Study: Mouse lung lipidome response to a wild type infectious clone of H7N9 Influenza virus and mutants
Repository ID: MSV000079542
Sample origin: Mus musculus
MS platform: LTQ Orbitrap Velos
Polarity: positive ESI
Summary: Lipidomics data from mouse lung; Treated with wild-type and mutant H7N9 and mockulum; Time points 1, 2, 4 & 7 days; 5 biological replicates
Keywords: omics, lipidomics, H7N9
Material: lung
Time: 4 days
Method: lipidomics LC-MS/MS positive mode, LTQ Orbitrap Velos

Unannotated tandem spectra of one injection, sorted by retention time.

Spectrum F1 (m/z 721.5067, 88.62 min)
mz:703.5088 int:100, mz:661.5437 int:62, mz:184.0923 int:38, mz:663.4637 int:25, mz:704.4917 int:21, mz:515.4208 int:16, mz:623.5784 int:16, mz:591.6740 int:16, mz:647.4144 int:14, mz:633.5917 int:11, mz:517.4520 int:10, mz:551.4579 int:10, mz:533.4642 int:10, mz:676.8885 int:10, mz:435.4240 int:10, mz:597.5007 int:10, mz:485.5124 int:9, mz:469.5267 int:9, mz:689.5112 int:9, mz:513.9187 int:9, mz:687.4603 int:9, mz:443.3646 int:9, mz:547.5068 int:9, mz:447.3591 int:8, mz:589.4393 int:8, mz:461.2798 int:8, mz:195.0700 int:7, mz:561.3892 int:7, mz:427.3976 int:7, mz:531.5243 int:7, mz:185.0880 int:7, mz:578.6404 int:7, mz:323.1778 int:7, mz:389.3508 int:7, mz:593.5601 int:7, mz:566.5154 int:7

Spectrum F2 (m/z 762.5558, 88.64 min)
mz:663.4498 int:100, mz:183.9625 int:40, mz:607.3918 int:10, mz:744.6733 int:10, mz:577.5555 int:5, mz:745.6417 int:4, mz:743.8375 int:3, mz:719.5133 int:2, mz:184.9456 int:2, mz:621.6465 int:2, mz:632.1636 int:2, mz:664.5481 int:2, mz:506.2397 int:2, mz:717.7279 int:2, mz:702.1600 int:2, mz:606.5104 int:2, mz:718.5837 int:1, mz:677.3979 int:1, mz:728.4857 int:1, mz:281.0922 int:1, mz:703.2134 int:1, mz:726.9592 int:1, mz:507.2140 int:1, mz:505.2392 int:1, mz:642.3029 int:1, mz:727.8022 int:1, mz:282.9579 int:1, mz:429.9974 int:1, mz:716.5309 int:1, mz:282.0506 int:1

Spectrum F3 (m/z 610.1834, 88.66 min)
mz:285.0099 int:100, mz:355.0701 int:89, mz:221.0844 int:57, mz:149.0450 int:46, mz:299.0620 int:43, mz:281.0515 int:35, mz:239.0951 int:28, mz:400.9850 int:27, mz:283.2638 int:24, mz:344.9764 int:17, mz:418.9962 int:16, mz:266.9994 int:14, mz:167.0556 int:10, mz:415.0368 int:8, mz:225.0433 int:6, mz:100.1122 int:5, mz:311.2943 int:4, mz:326.9673 int:4, mz:147.0666 int:4, mz:255.2331 int:4, mz:268.9788 int:3, mz:359.0296 int:3, mz:91.0578 int:2, mz:123.0416 int:2, mz:97.1020 int:2, mz:325.1650 int:1, mz:197.0771 int:1, mz:311.1826 int:1, mz:341.6862 int:1, mz:139.9371 int:1, mz:209.2054 int:1, mz:428.0477 int:1, mz:91.9702 int:1, mz:337.9583 int:1, mz:416.9856 int:1, mz:227.1405 int:1

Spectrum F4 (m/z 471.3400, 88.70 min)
mz:453.3012 int:100, mz:454.3740 int:45, mz:413.3020 int:42, mz:271.1699 int:39, mz:283.1507 int:31, mz:383.2046 int:30, mz:411.2457 int:29, mz:281.1772 int:28, mz:267.1518 int:25, mz:237.0061 int:24, mz:270.2066 int:21, mz:331.2061 int:19, mz:341.2572 int:19, mz:412.2650 int:18, mz:397.2767 int:18, mz:209.0062 int:17, mz:253.1618 int:16, mz:339.2119 int:16, mz:323.2361 int:16, mz:255.1404 int:14, mz:311.1000 int:14, mz:297.1909 int:13, mz:325.3282 int:12, mz:330.2012 int:12, mz:247.1793 int:11, mz:414.3007 int:11, mz:329.2112 int:10, mz:251.1485 int:10, mz:435.4595 int:10, mz:279.1803 int:9, mz:357.2035 int:9, mz:427.2461 int:9, mz:386.1926 int:9, mz:223.0676 int:9, mz:227.1005 int:8, mz:179.0665 int:8

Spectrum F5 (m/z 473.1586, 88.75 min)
mz:195.0361 int:100, mz:237.0831 int:38, mz:116.9682 int:18, mz:417.2189 int:17, mz:296.9426 int:17, mz:103.0755 int:16, mz:361.1574 int:11, mz:255.1201 int:11, mz:209.0784 int:8, mz:341.1574 int:7, mz:267.1196 int:7, mz:123.0421 int:6, mz:325.1645 int:6, mz:281.1364 int:5, mz:217.0171 int:5, mz:181.0824 int:5, mz:211.0937 int:4, mz:253.1424 int:4, mz:313.1635 int:4, mz:197.0792 int:4, mz:137.0569 int:4, mz:123.0806 int:3, mz:251.1245 int:3, mz:167.1544 int:3, mz:183.0630 int:3, mz:354.8505 int:3, mz:305.0913 int:3, mz:399.1902 int:3, mz:212.9834 int:3, mz:163.8649 int:2, mz:120.0710 int:2

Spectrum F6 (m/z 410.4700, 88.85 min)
mz:216.9411 int:100, mz:392.2934 int:81, mz:393.2397 int:53, mz:350.2122 int:21, mz:369.1677 int:12, mz:352.1237 int:12, mz:351.2648 int:11, mz:374.3459 int:10, mz:353.1020 int:7, mz:323.2776 int:7, mz:375.3792 int:7, mz:311.2594 int:7, mz:325.1728 int:6, mz:278.2415 int:6, mz:204.2174 int:5, mz:349.2816 int:5, mz:137.0634 int:5, mz:280.2022 int:5, mz:279.2074 int:5, mz:368.4161 int:5, mz:307.2120 int:5, mz:364.1950 int:4, mz:113.1128 int:4, mz:267.1065 int:4, mz:336.2319 int:4, mz:365.1519 int:4, mz:337.0919 int:4

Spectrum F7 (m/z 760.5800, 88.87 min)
mz:183.9778 int:100, mz:505.1174 int:22, mz:742.7648 int:21, mz:281.0110 int:15, mz:743.5232 int:11, mz:282.9611 int:10, mz:700.4983 int:10, mz:742.0552 int:10, mz:504.2131 int:9, mz:431.0348 int:9, mz:282.0550 int:9, mz:503.1391 int:8, mz:702.6322 int:8, mz:619.7178 int:7, mz:429.1179 int:7, mz:430.1927 int:6, mz:506.1951 int:4, mz:606.6646 int:4, mz:355.2408 int:3, mz:184.9731 int:3, mz:724.5590 int:3, mz:628.9786 int:3, mz:357.1348 int:2, mz:672.5464 int:2, mz:715.0004 int:2, mz:343.0441 int:2, mz:642.4921 int:2, mz:341.1136 int:2, mz:556.4185 int:2, mz:661.6852 int:2, mz:701.4719 int:2, mz:392.2468 int:2, mz:630.4664 int:2, mz:617.4701 int:2, mz:744.1252 int:2, mz:221.0702 int:2

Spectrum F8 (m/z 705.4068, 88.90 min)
mz:259.0651 int:100, mz:184.0735 int:59, mz:469.3292 int:21, mz:579.3603 int:13, mz:453.2179 int:13, mz:181.0844 int:8, mz:123.0419 int:7, mz:211.0937 int:6, mz:195.0992 int:6, mz:137.0581 int:6, mz:327.0785 int:6, mz:255.1232 int:6, mz:185.0773 int:5, mz:329.1552 int:5, mz:512.8959 int:5, mz:109.1011 int:4, mz:121.1002 int:4, mz:311.1816 int:4, mz:195.0264 int:4, mz:439.5194 int:4, mz:304.2001 int:4, mz:142.0242 int:4, mz:473.3687 int:4, mz:548.2635 int:4, mz:503.0998 int:4, mz:519.0211 int:4, mz:119.0433 int:4, mz:130.0231 int:4, mz:445.2551 int:4, mz:251.1264 int:4, mz:148.0373 int:4, mz:228.0945 int:3, mz:204.2186 int:3, mz:144.1399 int:3

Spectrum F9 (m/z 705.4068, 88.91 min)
mz:469.3589 int:100, mz:259.0147 int:57, mz:687.6111 int:15, mz:579.4668 int:12, mz:645.4917 int:9, mz:575.1984 int:6, mz:184.1069 int:6, mz:631.5135 int:4, mz:573.4419 int:4, mz:617.5565 int:4, mz:686.9144 int:4, mz:647.5306 int:4, mz:688.3421 int:3, mz:543.4078 int:3, mz:519.4326 int:2, mz:531.4958 int:2, mz:470.0750 int:2, mz:557.4338 int:2, mz:459.2566 int:2, mz:453.3567 int:2, mz:559.6810 int:2, mz:487.3065 int:2, mz:443.3124 int:2, mz:369.2513 int:2, mz:371.2272 int:2, mz:587.8795 int:2, mz:630.5975 int:2, mz:477.5542 int:2, mz:501.3638 int:2, mz:413.4878 int:2, mz:629.6417 int:2, mz:561.5775 int:2, mz:470.6914 int:2, mz:489.5009 int:1, mz:589.3589 int:1, mz:669.6627 int:1

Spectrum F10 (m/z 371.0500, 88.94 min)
mz:259.1569 int:100, mz:328.9912 int:97, mz:355.1130 int:80, mz:353.2054 int:61, mz:128.9849 int:30, mz:147.0156 int:29, mz:241.1821 int:27, mz:195.0262 int:23, mz:311.1735 int:19, mz:352.3354 int:15, mz:255.2003 int:12, mz:268.2529 int:10, mz:295.0490 int:10, mz:354.1813 int:10, mz:313.1177 int:9, mz:329.7227 int:8, mz:259.7846 int:7, mz:239.2039 int:7, mz:297.2520 int:7, mz:335.3397 int:7, mz:237.1685 int:6, mz:283.2040 int:6, mz:111.1134 int:6, mz:269.0523 int:5, mz:253.1099 int:5, mz:325.3370 int:4, mz:209.0359 int:4, mz:106.1386 int:4, mz:123.1032 int:4, mz:309.1864 int:4, mz:223.2328 int:4, mz:183.1884 int:3, mz:328.1291 int:3, mz:271.2738 int:3, mz:251.2006 int:3, mz:287.0134 int:3

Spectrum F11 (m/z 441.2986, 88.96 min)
mz:441.3029 int:100, mz:423.2525 int:31, mz:381.2644 int:14, mz:283.1600 int:10, mz:367.2402 int:9, mz:424.2872 int:9, mz:269.1822 int:8, mz:311.1943 int:8, mz:309.1061 int:7, mz:383.2611 int:7, mz:237.1022 int:6, mz:353.2941 int:6, mz:406.3821 int:5, mz:251.1713 int:5, mz:315.2316 int:5, mz:235.0851 int:5, mz:253.1444 int:4, mz:259.0772 int:4, mz:301.2153 int:4, mz:267.2099 int:4, mz:293.1386 int:4, mz:422.2538 int:4, mz:122.9574 int:4, mz:221.0803 int:4, mz:395.4246 int:3, mz:255.0689 int:3, mz:405.3775 int:3, mz:325.3114 int:3, mz:179.1592 int:3, mz:195.1263 int:3, mz:129.0247 int:3, mz:295.1022 int:3, mz:327.1270 int:3, mz:205.0775 int:3, mz:323.2597 int:3, mz:357.1271 int:3

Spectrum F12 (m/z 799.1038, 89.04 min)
mz:739.6161 int:100, mz:740.6345 int:52, mz:781.7429 int:44, mz:780.8973 int:31, mz:711.4391 int:18, mz:755.7242 int:16, mz:741.7341 int:14, mz:782.6852 int:12, mz:605.1395 int:12, mz:184.1363 int:11, mz:738.5437 int:11, mz:429.1919 int:10, mz:553.3983 int:9, mz:657.7422 int:9, mz:725.5259 int:9, mz:763.7771 int:8, mz:737.8414 int:7, mz:525.0515 int:7, mz:545.6418 int:7, mz:645.5139 int:6, mz:411.2779 int:6, mz:753.6615 int:6, mz:762.8418 int:5, mz:611.4628 int:5, mz:767.9197 int:5, mz:697.7085 int:5, mz:682.2354 int:4, mz:709.6837 int:4, mz:766.5605 int:4, mz:459.3943 int:4, mz:669.5063 int:4, mz:724.5411 int:4, mz:367.2902 int:4, mz:627.7316 int:4, mz:736.8033 int:4, mz:609.3855 int:4

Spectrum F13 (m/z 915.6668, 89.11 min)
mz:469.3343 int:100, mz:897.9402 int:10, mz:855.7568 int:7, mz:897.0938 int:5, mz:857.4041 int:4, mz:470.3573 int:3, mz:898.7664 int:2, mz:841.5431 int:2, mz:829.7493 int:2, mz:785.4968 int:2, mz:741.6581 int:2, mz:827.7596 int:2, mz:852.0516 int:2, mz:455.3607 int:1, mz:830.7941 int:1, mz:858.7374 int:1, mz:872.8781 int:1, mz:753.5841 int:1, mz:631.4148 int:1, mz:483.5907 int:1, mz:759.7408 int:1, mz:352.1741 int:1, mz:479.4552 int:1, mz:727.5819 int:1

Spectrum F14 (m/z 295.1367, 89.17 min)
mz:237.1057 int:100, mz:277.2020 int:81, mz:235.1571 int:17, mz:259.1716 int:10, mz:137.1146 int:10, mz:253.1234 int:9, mz:278.2179 int:8, mz:249.1494 int:8, mz:123.0729 int:8, mz:149.0936 int:7, mz:267.2594 int:6, mz:177.1510 int:5, mz:207.1933 int:5, mz:183.1523 int:5, mz:165.1343 int:4, mz:193.1475 int:4, mz:221.1921 int:4, mz:181.1160 int:4, mz:263.2472 int:4, mz:179.0985 int:4, mz:238.1342 int:4, mz:151.1837 int:3, mz:241.1760 int:3, mz:219.2358 int:3, mz:239.2961 int:3, mz:163.0838 int:3, mz:167.2068 int:2, mz:217.2304 int:2, mz:233.2355 int:2, mz:159.0312 int:2, mz:251.1174 int:2, mz:201.1579 int:2, mz:157.1119 int:2, mz:225.1970 int:2, mz:195.1328 int:2, mz:139.1340 int:2

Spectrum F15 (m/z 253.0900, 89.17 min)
mz:168.9841 int:100, mz:108.9267 int:96, mz:132.9630 int:28, mz:211.0310 int:18, mz:126.9372 int:17, mz:116.9682 int:9, mz:100.1123 int:9, mz:179.0681 int:6, mz:195.0363 int:6, mz:195.1004 int:6, mz:150.9735 int:5, mz:109.1014 int:5, mz:149.1324 int:4, mz:235.1651 int:3, mz:95.0858 int:3, mz:123.0804 int:3, mz:217.1591 int:3, mz:177.1273 int:3, mz:137.0967 int:3, mz:123.1170 int:3, mz:193.1587 int:3, mz:193.1225 int:2, mz:121.1018 int:2, mz:107.0856 int:2, mz:193.0193 int:2, mz:211.1541 int:2, mz:235.2025 int:2, mz:109.0653 int:2, mz:135.1172 int:2, mz:147.1180 int:2, mz:235.1859 int:2, mz:125.0960 int:2, mz:235.1293 int:2, mz:113.0600 int:2, mz:175.1480 int:2, mz:112.0391 int:2

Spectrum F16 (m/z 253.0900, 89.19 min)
mz:210.9469 int:100, mz:235.1183 int:51, mz:194.9810 int:18, mz:193.0383 int:13, mz:217.1417 int:13, mz:169.0043 int:8, mz:235.9112 int:6, mz:179.1016 int:5, mz:207.1636 int:5, mz:123.1029 int:4, mz:197.1447 int:3, mz:137.1169 int:3, mz:175.0650 int:3, mz:164.9686 int:3, mz:139.1633 int:2, mz:111.0846 int:2, mz:189.1422 int:2, mz:225.1987 int:2, mz:151.1686 int:2, mz:163.1981 int:2, mz:183.2041 int:2, mz:177.1469 int:2, mz:181.0623 int:2, mz:125.0993 int:2, mz:99.1055 int:2, mz:171.1229 int:2, mz:97.1281 int:2, mz:147.0474 int:1, mz:209.0798 int:1, mz:155.0924 int:1, mz:234.2701 int:1, mz:194.0994 int:1, mz:208.0167 int:1, mz:119.0323 int:1

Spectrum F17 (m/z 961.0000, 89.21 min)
mz:943.8760 int:100, mz:925.9022 int:38, mz:756.5691 int:23, mz:942.8364 int:22, mz:900.8370 int:21, mz:902.8921 int:17, mz:944.8912 int:11, mz:815.8558 int:9, mz:951.5928 int:9, mz:772.6405 int:9, mz:669.4263 int:9, mz:775.7037 int:8, mz:725.6633 int:8, mz:773.7720 int:7, mz:898.8447 int:7, mz:774.6604 int:7, mz:721.5387 int:6, mz:682.2631 int:6, mz:755.6599 int:6, mz:901.6696 int:6, mz:728.2177 int:6, mz:573.4704 int:6, mz:917.7966 int:6, mz:829.4651 int:6, mz:628.5573 int:5, mz:683.1876 int:5, mz:886.8497 int:5, mz:746.6669 int:5, mz:509.3628 int:4, mz:702.8994 int:4, mz:617.4254 int:4, mz:861.1104 int:4, mz:730.6619 int:4, mz:780.5095 int:4, mz:798.7705 int:4, mz:757.7694 int:4

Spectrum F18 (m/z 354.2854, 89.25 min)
mz:103.0457 int:100, mz:175.0921 int:66, mz:337.2275 int:31, mz:335.7194 int:2, mz:294.1979 int:1

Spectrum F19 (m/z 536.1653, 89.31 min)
mz:299.0620 int:100, mz:281.0514 int:76, mz:149.0449 int:58, mz:415.0369 int:42, mz:344.9764 int:27, mz:167.0554 int:14, mz:359.0290 int:14, mz:417.8577 int:14, mz:221.0842 int:11, mz:476.8705 int:10, mz:341.0180 int:9, mz:223.0637 int:7, mz:326.9662 int:7, mz:239.0950 int:6, mz:225.0433 int:5, mz:147.0658 int:4, mz:320.9205 int:4, mz:100.1124 int:3, mz:355.0697 int:3, mz:358.8452 int:3, mz:322.9157 int:2, mz:302.9086 int:2, mz:399.0041 int:2, mz:451.8642 int:2, mz:109.1014 int:1, mz:434.8637 int:1, mz:95.0854 int:1, mz:392.8497 int:1, mz:297.0849 int:1

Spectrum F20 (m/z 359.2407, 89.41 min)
mz:341.2567 int:100, mz:342.2701 int:34, mz:299.2194 int:27, mz:317.2530 int:24, mz:301.1559 int:20, mz:271.1890 int:19, mz:137.0288 int:16, mz:313.2416 int:14, mz:285.3439 int:14, mz:211.1790 int:13, mz:287.2825 int:12, mz:123.0411 int:12, mz:323.2785 int:11, mz:300.2320 int:9, mz:227.0429 int:9, mz:267.0388 int:9, mz:241.2267 int:9, mz:315.2661 int:8, mz:247.2353 int:7, mz:314.2160 int:7, mz:203.1542 int:7, mz:255.2409 int:7, mz:171.0579 int:6, mz:325.2156 int:6, mz:327.3167 int:6, mz:181.1779 int:6, mz:185.1413 int:6, mz:169.1165 int:5, mz:303.2416 int:5, mz:316.2159 int:5, mz:197.1386 int:5, mz:261.3206 int:5, mz:273.0103 int:5, mz:253.2141 int:5, mz:189.1463 int:5, mz:213.1894 int:5

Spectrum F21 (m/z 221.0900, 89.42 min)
mz:221.0881 int:100, mz:118.9839 int:32, mz:161.0308 int:29, mz:179.0415 int:9, mz:104.9682 int:3, mz:116.9683 int:2, mz:132.9995 int:2, mz:160.9269 int:2, mz:102.9526 int:1, mz:136.9947 int:1, mz:90.9526 int:1, mz:163.1119 int:1

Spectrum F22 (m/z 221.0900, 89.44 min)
mz:203.1131 int:100, mz:161.1112 int:27, mz:175.2101 int:21, mz:179.1011 int:18, mz:204.1533 int:18, mz:165.1785 int:17, mz:163.1915 int:14, mz:132.9976 int:9, mz:109.1204 int:9, mz:193.1869 int:7, mz:135.0948 int:7, mz:177.0348 int:6, mz:149.1593 int:6, mz:180.0391 int:6, mz:151.0791 int:4, mz:137.0513 int:3, mz:185.0826 int:3, mz:164.1360 int:3, mz:173.2162 int:3, mz:130.9615 int:3, mz:119.1098 int:2, mz:123.1482 int:2, mz:127.1231 int:2, mz:157.0622 int:2, mz:150.0370 int:1, mz:166.0164 int:1

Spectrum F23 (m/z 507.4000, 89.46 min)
mz:489.4416 int:100, mz:462.3630 int:68, mz:447.3853 int:40, mz:450.1626 int:21, mz:449.3590 int:20, mz:461.4476 int:16, mz:471.4538 int:16, mz:433.3814 int:15, mz:490.4437 int:14, mz:448.3473 int:11, mz:425.1825 int:8, mz:375.2732 int:8, mz:335.2581 int:7, mz:389.2386 int:7, mz:419.3111 int:7, mz:393.2302 int:6, mz:463.3145 int:6, mz:271.0159 int:6, mz:488.4857 int:6, mz:391.2004 int:6, mz:445.3904 int:6, mz:377.2686 int:5, mz:321.3148 int:5, mz:403.3919 int:5, mz:407.4140 int:4, mz:325.1199 int:4, mz:353.1753 int:4, mz:307.2116 int:4, mz:363.2918 int:4, mz:459.3264 int:4, mz:446.4592 int:4, mz:123.0643 int:4, mz:195.1575 int:4, mz:293.2228 int:4, mz:417.3355 int:3, mz:491.9673 int:3

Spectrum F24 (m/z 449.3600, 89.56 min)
mz:290.1185 int:100, mz:291.0721 int:97, mz:431.3640 int:85, mz:141.0891 int:80, mz:142.0345 int:68, mz:289.0403 int:52, mz:309.1632 int:37, mz:389.2623 int:29, mz:308.1777 int:22, mz:99.0233 int:21, mz:143.1232 int:16, mz:413.3367 int:13, mz:361.3543 int:12, mz:307.1602 int:10, mz:391.2856 int:10, mz:432.3751 int:10, mz:433.1861 int:9, mz:149.0041 int:9, mz:277.2174 int:7, mz:405.2145 int:7, mz:403.4088 int:6, mz:149.9935 int:6, mz:279.1039 int:5, mz:375.3869 int:5, mz:430.7245 int:5, mz:319.1992 int:5, mz:349.1568 int:4, mz:151.1140 int:4, mz:335.2689 int:4, mz:390.1575 int:4, mz:373.2453 int:4, mz:331.2974 int:3, mz:393.3055 int:3, mz:209.1480 int:3, mz:235.1290 int:3, mz:367.3280 int:3

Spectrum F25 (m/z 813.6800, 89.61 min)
mz:183.9391 int:100, mz:795.6796 int:42, mz:628.6176 int:25, mz:754.6340 int:11, mz:753.7031 int:10, mz:796.7246 int:7, mz:755.6542 int:6, mz:673.3831 int:6, mz:728.4548 int:5, mz:739.6786 int:4, mz:674.6459 int:4, mz:627.6046 int:4, mz:756.5554 int:3, mz:606.6293 int:3, mz:681.5015 int:3, mz:771.7041 int:3, mz:715.7566 int:2, mz:539.5283 int:2, mz:729.6002 int:2, mz:629.4332 int:2, mz:777.5044 int:2, mz:769.6742 int:2, mz:569.4550 int:2, mz:726.5754 int:2, mz:683.6881 int:2, mz:631.2661 int:2, mz:779.5587 int:2, mz:778.5499 int:2, mz:495.4586 int:1, mz:609.6222 int:1, mz:311.2219 int:1, mz:207.9186 int:1, mz:531.5831 int:1, mz:453.2734 int:1, mz:711.7463 int:1, mz:554.5969 int:1

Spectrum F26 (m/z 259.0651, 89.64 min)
mz:241.1823 int:100, mz:217.0333 int:74, mz:156.9430 int:45, mz:242.1383 int:36, mz:199.1449 int:18, mz:201.1245 int:17, mz:189.2324 int:13, mz:175.1305 int:8, mz:231.2022 int:8, mz:227.1728 int:7, mz:161.0435 int:7, mz:137.1061 int:6, mz:143.1220 int:5, mz:181.1985 int:4, mz:177.1070 int:4, mz:202.0908 int:4, mz:215.0920 int:4, mz:186.0289 int:4, mz:151.0181 int:3, mz:211.2319 int:3, mz:112.0746 int:3, mz:159.1729 int:3, mz:140.0228 int:3, mz:223.1726 int:2, mz:187.2245 int:2, mz:220.9282 int:2, mz:185.1606 int:2, mz:195.1696 int:2, mz:123.1331 int:2, mz:214.1316 int:2, mz:133.0051 int:1, mz:95.0789 int:1

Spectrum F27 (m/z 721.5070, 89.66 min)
mz:703.4731 int:100, mz:661.4877 int:80, mz:184.0053 int:37, mz:633.4404 int:23, mz:597.5585 int:21, mz:589.3987 int:19, mz:591.4092 int:19, mz:704.5033 int:17, mz:663.5924 int:16, mz:517.4799 int:16, mz:647.4281 int:15, mz:489.4017 int:15, mz:549.3916 int:14, mz:485.4778 int:14, mz:559.2691 int:14, mz:621.4374 int:13, mz:329.1302 int:12, mz:623.5883 int:11, mz:443.2630 int:11, mz:547.4881 int:11, mz:662.7145 int:11, mz:469.3781 int:11, mz:475.4246 int:10, mz:689.4772 int:10, mz:463.2358 int:10, mz:575.5168 int:10, mz:459.3725 int:10, mz:534.7896 int:9, mz:607.7234 int:9, mz:455.1500 int:9, mz:636.6143 int:9, mz:407.0496 int:9, mz:686.6594 int:8, mz:527.4496 int:8, mz:519.3820 int:8, mz:251.0785 int:8

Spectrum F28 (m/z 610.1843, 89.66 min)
mz:355.0704 int:100, mz:285.0100 int:30, mz:221.0846 int:26, mz:299.0622 int:19, mz:149.0451 int:16, mz:281.0517 int:14, mz:239.0952 int:14, mz:400.9852 int:11, mz:415.0370 int:10, mz:283.2639 int:9, mz:418.9965 int:7, mz:266.9994 int:5, mz:344.9773 int:4, mz:167.0557 int:4, mz:100.1124 int:2, mz:225.0432 int:2, mz:255.2309 int:2, mz:489.0574 int:2, mz:311.2949 int:2, mz:359.0262 int:1, mz:373.0814 int:1

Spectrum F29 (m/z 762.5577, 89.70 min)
mz:663.5251 int:100, mz:184.0088 int:42, mz:744.5706 int:11, mz:607.4642 int:6, mz:577.5864 int:4, mz:702.6631 int:4, mz:745.5443 int:4, mz:664.6031 int:3, mz:704.4069 int:3, mz:621.6939 int:2, mz:505.3250 int:2, mz:719.7001 int:2, mz:283.0560 int:2, mz:184.9313 int:2, mz:506.2389 int:2, mz:507.1742 int:2, mz:574.3287 int:1, mz:699.7961 int:1, mz:701.6609 int:1, mz:645.7445 int:1, mz:677.4124 int:1, mz:674.4832 int:1, mz:503.2153 int:1, mz:720.6917 int:1, mz:716.3442 int:1, mz:431.2523 int:1

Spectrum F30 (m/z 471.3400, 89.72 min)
mz:453.4212 int:100, mz:454.3810 int:41, mz:411.3107 int:40, mz:397.3176 int:37, mz:271.3090 int:32, mz:341.0747 int:30, mz:339.2453 int:27, mz:383.3208 int:26, mz:331.1972 int:25, mz:270.3172 int:23, mz:281.2060 int:20, mz:283.0840 int:19, mz:330.1851 int:18, mz:311.1280 int:17, mz:209.1040 int:16, mz:413.2738 int:15, mz:195.0660 int:15, mz:267.2065 int:13, mz:197.1109 int:13, mz:251.1678 int:12, mz:255.1042 int:12, mz:137.0278 int:11, mz:359.0052 int:11, mz:123.0083 int:11, mz:235.2256 int:11, mz:297.1565 int:10, mz:237.1266 int:10, mz:325.1825 int:9, mz:435.4747 int:9, mz:227.0884 int:9, mz:379.2838 int:9, mz:409.2664 int:9, mz:295.1662 int:9, mz:323.2634 int:8, mz:399.3879 int:8, mz:335.1736 int:8
